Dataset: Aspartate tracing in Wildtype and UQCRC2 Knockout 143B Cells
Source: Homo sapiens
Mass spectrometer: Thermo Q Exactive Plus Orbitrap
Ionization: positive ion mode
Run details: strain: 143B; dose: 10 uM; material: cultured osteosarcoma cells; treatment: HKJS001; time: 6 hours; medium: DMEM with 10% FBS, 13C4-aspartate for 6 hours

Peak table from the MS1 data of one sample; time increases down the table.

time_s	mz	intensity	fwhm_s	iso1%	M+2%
899	225.185	3.5e4	23	-	-
899	265.216	2.9e4	9	-	-
901	212.105	1.1e5	152	-	-
901	173.165	3.5e4	39	-	-
901	685.201	2.9e4	10	-	-
902	176.093	4.3e4	50	-	-
902	90.080	2.8e4	10	-	-
904	159.157	3.3e4	69	-	-
904	211.169	2.8e4	13	-	-
905	145.097	4.0e4	67	-	-
905	147.117	3.2e4	12	-	-
907	141.983	4.0e4	50	-	-
907	123.051	3.7e4	90	-	-
907	182.154	3.6e4	10	-	-
907	97.040	3.4e4	28	-	-
908	134.100	3.5e4	12	-	-
908	91.095	3.2e4	22	-	-
908	118.069	3.1e4	10	-	-
908	79.055	2.8e4	17	-	-
910	214.253	3.9e4	20	-	-
911	197.153	4.0e4	31	-	-
911	282.279	3.8e4	35	-	-
911	352.305	3.5e4	26	-	-
911	166.107	3.3e4	17	-	-
911	213.148	3.3e4	9	-	-
913	332.185	3.6e4	96	-	-
913	117.070	2.8e4	16	-	-
914	171.156	5.4e4	19	-	-
914	126.128	3.2e4	10	-	-
915	157.079	1.8e5	20	-	-
915	283.190	3.3e4	26	-	-
915	159.065	3.2e4	17	-	-
915	294.206	3.1e4	48	-	-
915	219.174	2.9e4	29	-	-
917	127.123	3.2e4	7	-	-
917	206.117	3.0e4	19	-	-
917	146.154	2.8e4	16	-	-
917	75.103	2.6e4	12	-	-
918	192.102	4.5e4	44	-	-
918	238.167	3.6e4	71	-	-
